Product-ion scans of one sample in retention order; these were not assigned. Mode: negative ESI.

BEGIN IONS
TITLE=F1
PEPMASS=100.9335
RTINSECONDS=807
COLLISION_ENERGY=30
98.4022 100
66.8205 94
52.2299 90
END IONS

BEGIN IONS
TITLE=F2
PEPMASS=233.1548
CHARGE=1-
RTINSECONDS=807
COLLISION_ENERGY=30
233.2032 1
233.1546 100
233.1065 1
END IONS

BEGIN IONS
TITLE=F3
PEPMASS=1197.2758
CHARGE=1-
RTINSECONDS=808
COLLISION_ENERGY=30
858.1292 99
636.4380 94
474.9495 100
175.2069 82
END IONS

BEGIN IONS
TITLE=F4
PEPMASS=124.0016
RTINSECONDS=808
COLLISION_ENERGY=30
104.3156 42
102.6285 41
97.4382 72
70.9989 54
68.5637 71
68.5605 100
68.5573 61
62.3565 42
END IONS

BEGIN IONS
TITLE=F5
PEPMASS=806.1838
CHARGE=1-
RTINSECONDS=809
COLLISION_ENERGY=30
154.9392 1
112.8761 1
109.8469 1
82.8939 1
61.9883 100
END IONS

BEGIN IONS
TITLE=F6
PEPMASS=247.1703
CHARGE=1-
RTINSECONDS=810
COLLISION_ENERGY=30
247.1702 100
END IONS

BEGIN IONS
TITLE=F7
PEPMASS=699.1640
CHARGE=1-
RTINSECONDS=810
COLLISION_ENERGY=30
469.6845 51
358.9570 53
171.8839 54
84.0088 100
END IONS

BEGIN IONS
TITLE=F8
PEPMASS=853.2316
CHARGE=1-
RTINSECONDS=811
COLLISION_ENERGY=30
853.2232 100
707.1432 39
687.1347 56
637.0578 31
515.8493 36
441.7241 29
310.1130 34
262.9506 30
233.0263 33
143.0441 31
70.9615 31
END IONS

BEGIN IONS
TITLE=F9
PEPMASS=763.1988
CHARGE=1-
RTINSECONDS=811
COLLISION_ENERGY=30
763.1890 40
743.1685 31
480.2797 58
236.0358 27
146.1811 26
103.0398 36
84.0089 100
61.9880 25
END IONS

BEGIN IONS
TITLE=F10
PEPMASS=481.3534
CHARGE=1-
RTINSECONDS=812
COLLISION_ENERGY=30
481.3558 34
463.3438 5
334.0256 3
253.2180 7
229.0184 5
165.1978 3
158.1284 3
149.0612 6
112.9850 3
112.1170 3
96.9599 100
END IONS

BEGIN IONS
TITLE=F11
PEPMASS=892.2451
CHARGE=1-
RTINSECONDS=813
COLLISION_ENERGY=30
772.2963 11
720.7309 9
687.1414 10
441.6784 8
317.6685 9
317.2058 8
138.1556 9
135.9865 7
84.0090 100
END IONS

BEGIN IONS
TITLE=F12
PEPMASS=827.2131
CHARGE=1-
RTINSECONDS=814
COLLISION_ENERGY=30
772.6694 98
731.7801 70
715.2205 89
637.1456 71
542.0043 76
286.9121 69
211.7707 70
173.0506 84
84.0091 100
83.9189 52
END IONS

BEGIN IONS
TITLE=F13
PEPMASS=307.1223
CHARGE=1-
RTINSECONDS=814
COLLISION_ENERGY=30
307.1223 15
295.2597 5
291.0907 100
258.8974 5
223.0280 38
END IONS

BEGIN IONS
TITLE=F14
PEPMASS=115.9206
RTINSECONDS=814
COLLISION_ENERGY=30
103.5038 83
80.0925 88
70.7733 87
70.6401 88
67.6556 82
55.5304 76
50.1827 100
END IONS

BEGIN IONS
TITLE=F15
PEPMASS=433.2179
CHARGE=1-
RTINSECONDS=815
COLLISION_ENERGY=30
389.3098 3
366.2346 6
365.2307 96
298.2471 6
297.2435 67
265.1574 3
256.0411 3
207.1001 5
185.1182 26
135.8821 3
135.0450 14
112.9855 100
80.0817 3
78.9590 17
53.8928 3
END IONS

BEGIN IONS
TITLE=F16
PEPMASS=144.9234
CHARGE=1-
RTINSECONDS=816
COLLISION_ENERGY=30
119.8209 8
116.9204 8
115.9206 100
100.9333 15
97.4405 23
68.2641 49
59.2968 8
54.2063 7
51.5674 8
END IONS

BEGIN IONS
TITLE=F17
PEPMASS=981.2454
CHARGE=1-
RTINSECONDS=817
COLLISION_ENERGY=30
772.5823 39
306.2854 21
300.4522 24
98.6801 21
97.4404 100
92.1180 20
END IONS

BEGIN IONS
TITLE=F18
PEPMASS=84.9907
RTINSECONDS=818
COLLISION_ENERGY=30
80.6852 99
69.9474 100
62.3417 94
50.6728 100
END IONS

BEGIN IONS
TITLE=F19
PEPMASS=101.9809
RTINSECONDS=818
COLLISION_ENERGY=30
73.7597 100
72.2929 94
END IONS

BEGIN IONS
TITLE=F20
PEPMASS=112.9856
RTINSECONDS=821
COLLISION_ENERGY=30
98.4732 72
92.1258 82
84.6946 92
78.4952 68
70.2832 100
55.7926 65
END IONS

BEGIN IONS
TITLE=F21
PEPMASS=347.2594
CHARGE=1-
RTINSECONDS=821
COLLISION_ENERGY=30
347.2591 100
89.1207 2
56.2434 2
END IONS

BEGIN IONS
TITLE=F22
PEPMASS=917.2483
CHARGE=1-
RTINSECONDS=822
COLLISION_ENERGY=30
917.2441 100
605.4177 37
542.0533 39
484.2281 41
222.8662 36
END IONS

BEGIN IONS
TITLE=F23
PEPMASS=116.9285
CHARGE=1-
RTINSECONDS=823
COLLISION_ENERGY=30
93.9015 91
68.8220 95
56.5424 100
54.8486 85
END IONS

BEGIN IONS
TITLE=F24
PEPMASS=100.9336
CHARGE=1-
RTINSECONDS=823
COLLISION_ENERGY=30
95.1319 100
80.0660 82
71.9781 92
END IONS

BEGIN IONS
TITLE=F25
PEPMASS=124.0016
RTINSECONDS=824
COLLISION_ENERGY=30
97.4430 38
97.4366 31
89.6852 17
75.2641 15
73.8564 16
67.9471 32
67.9430 100
67.6024 17
60.4581 15
END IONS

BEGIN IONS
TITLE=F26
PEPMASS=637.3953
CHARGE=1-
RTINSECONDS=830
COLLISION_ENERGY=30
637.3935 100
534.2497 9
194.2044 9
165.0732 8
END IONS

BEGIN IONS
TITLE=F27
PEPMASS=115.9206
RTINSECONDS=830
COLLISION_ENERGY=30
114.0873 20
97.4397 51
73.7632 15
69.1321 15
68.3017 100
55.1936 16
50.9738 14
END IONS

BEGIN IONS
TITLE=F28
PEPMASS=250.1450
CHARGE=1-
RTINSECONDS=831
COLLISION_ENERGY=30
250.1992 1
250.1446 100
250.0908 1
END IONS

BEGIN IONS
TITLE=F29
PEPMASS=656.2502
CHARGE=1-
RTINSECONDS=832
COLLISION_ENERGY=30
656.2508 100
369.7050 2
327.6765 2
121.0294 2
87.0043 1
72.9200 5
END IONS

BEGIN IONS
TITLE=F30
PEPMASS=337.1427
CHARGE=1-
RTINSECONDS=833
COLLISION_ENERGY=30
270.3972 19
234.7013 21
180.9708 21
155.7419 19
146.9384 27
108.7297 22
97.4424 34
97.4372 35
71.9598 20
68.3486 100
67.5080 18
66.6910 19
END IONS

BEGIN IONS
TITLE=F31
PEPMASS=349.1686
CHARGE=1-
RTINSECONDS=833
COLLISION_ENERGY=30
303.1656 100
264.2904 26
169.8578 22
130.0411 24
53.9979 20
END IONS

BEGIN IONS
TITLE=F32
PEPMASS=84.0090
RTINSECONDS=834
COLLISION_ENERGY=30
84.0086 86
70.4691 100
61.9000 76
55.2288 96
END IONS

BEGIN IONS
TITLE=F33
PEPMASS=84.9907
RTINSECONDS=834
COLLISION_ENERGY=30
70.4646 100
55.4449 48
END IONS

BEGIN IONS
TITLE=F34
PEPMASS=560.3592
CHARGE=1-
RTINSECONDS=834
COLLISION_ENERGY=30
525.3773 16
519.7257 14
475.3442 31
452.0741 15
310.3510 14
298.7536 14
90.9437 16
84.0090 100
67.9253 81
67.9214 33
66.9823 15
61.9883 35
END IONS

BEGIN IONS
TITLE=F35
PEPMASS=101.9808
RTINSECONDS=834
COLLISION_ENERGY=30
84.1829 77
81.7528 89
68.9095 100
59.7793 79
53.8872 92
END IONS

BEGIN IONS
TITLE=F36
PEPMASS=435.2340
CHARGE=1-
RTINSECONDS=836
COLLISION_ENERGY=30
435.2333 5
370.7655 3
368.2493 8
367.2924 4
367.2464 84
300.2620 5
299.2592 100
193.9651 3
112.9855 98
END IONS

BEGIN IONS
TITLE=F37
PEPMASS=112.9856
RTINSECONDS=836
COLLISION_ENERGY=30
67.2239 100
58.2762 75
END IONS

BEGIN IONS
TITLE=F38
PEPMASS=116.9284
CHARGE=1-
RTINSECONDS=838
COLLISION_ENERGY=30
113.3916 93
113.3354 93
108.4581 100
101.8452 100
100.9079 97
100.3974 90
97.4413 90
90.6432 98
55.5303 98
END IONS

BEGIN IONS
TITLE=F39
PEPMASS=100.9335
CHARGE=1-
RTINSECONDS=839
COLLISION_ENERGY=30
97.4424 29
97.4369 38
94.5772 21
93.0853 19
84.9700 20
77.1507 21
69.8057 22
69.6573 19
68.4061 100
68.4035 22
54.1706 21
END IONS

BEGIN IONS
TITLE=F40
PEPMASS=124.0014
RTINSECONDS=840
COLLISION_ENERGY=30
119.1401 91
104.1133 97
94.0310 100
92.0277 84
89.0102 98
84.9767 95
71.9327 74
60.0312 89
59.0513 72
57.8998 92
51.0259 80
END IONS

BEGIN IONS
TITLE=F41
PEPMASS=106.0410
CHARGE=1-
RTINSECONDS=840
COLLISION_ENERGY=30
71.9240 60
70.9054 63
70.2826 100
END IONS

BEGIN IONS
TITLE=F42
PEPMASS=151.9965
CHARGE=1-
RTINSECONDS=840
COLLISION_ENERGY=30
97.4418 66
97.4367 69
84.9905 100
71.3421 55
68.5295 94
68.5258 99
57.7373 43
END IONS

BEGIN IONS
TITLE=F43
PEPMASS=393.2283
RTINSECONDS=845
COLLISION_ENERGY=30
393.2237 100
349.2393 5
261.1858 2
193.8818 1
166.0174 3
126.0033 2
125.0112 1
124.0072 22
121.0292 16
51.9826 1
END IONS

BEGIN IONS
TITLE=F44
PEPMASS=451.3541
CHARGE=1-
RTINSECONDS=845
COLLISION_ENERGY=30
451.3477 16
392.3835 18
299.0141 14
145.9031 16
116.9273 14
67.9544 100
67.9505 33
END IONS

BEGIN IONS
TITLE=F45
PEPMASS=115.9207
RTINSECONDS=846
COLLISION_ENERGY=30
87.4091 87
67.6834 100
END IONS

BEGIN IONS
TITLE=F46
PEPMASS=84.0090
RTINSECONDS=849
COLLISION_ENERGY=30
77.4211 97
77.2347 91
77.1582 97
70.8323 98
66.1790 96
64.1882 100
END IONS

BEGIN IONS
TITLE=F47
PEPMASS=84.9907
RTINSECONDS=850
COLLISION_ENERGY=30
74.7736 74
70.4622 100
60.5639 73
END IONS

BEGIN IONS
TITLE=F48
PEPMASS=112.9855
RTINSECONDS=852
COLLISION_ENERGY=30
110.0616 100
79.3104 89
62.7640 84
59.1143 92
55.6448 78
END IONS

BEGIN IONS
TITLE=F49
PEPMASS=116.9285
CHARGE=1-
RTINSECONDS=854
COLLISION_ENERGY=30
97.4404 95
66.8147 88
59.9616 100
END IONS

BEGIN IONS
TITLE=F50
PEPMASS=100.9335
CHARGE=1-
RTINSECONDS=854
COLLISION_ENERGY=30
88.2831 96
68.3483 100
51.3084 81
END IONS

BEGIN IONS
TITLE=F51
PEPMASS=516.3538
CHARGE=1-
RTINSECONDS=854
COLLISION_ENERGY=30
177.2562 12
174.5238 12
84.0089 100
70.6314 14
END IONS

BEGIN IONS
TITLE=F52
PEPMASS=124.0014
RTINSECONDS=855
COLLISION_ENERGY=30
117.0911 16
101.7735 14
97.4397 55
71.5656 12
67.9688 100
66.7853 14
55.8308 14
END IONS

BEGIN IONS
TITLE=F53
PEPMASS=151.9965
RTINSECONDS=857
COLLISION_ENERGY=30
127.4929 78
123.1419 95
97.4403 100
70.2755 79
54.9412 72
END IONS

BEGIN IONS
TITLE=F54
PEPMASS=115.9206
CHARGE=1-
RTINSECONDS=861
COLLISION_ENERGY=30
111.6178 77
104.0937 100
55.0805 73
51.7241 82
END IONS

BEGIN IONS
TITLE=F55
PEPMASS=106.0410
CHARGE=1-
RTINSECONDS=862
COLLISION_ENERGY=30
97.4397 96
81.9638 17
67.8189 100
67.8149 55
61.9763 16
58.1479 18
53.8405 18
END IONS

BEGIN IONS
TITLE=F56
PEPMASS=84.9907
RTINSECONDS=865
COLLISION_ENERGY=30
70.4621 100
60.1940 97
55.8836 91
END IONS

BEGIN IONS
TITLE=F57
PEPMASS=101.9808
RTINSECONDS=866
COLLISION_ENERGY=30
76.7116 97
59.7172 100
END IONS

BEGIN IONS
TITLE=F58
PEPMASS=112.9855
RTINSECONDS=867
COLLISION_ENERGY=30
81.1407 100
72.9545 84
67.8384 92
63.3928 85
56.6715 78
54.4482 80
53.6015 74
52.9629 69
END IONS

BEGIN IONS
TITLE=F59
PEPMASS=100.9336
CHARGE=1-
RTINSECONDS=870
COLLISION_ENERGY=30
63.9948 91
63.8069 92
54.6536 100
54.4017 95
END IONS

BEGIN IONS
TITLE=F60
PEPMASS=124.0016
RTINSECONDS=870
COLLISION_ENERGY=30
115.9558 100
92.4933 91
78.8706 82
72.2125 79
68.4876 83
67.6874 97
67.6768 89
64.3400 87
54.3803 88
END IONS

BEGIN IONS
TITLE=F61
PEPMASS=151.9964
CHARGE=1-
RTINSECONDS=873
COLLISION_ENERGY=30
97.4383 96
84.9907 100
70.2764 88
70.2729 98
67.0230 82
50.7406 90
END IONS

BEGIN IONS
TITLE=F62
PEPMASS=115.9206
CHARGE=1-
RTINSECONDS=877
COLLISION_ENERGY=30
78.5218 100
61.6112 96
50.8919 98
END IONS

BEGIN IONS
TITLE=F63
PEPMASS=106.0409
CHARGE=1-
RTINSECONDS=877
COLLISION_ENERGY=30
79.0437 94
70.6329 100
65.1410 79
58.1931 95
56.9790 88
52.6086 86
END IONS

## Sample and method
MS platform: Thermo Scientific Q Exactive Plus
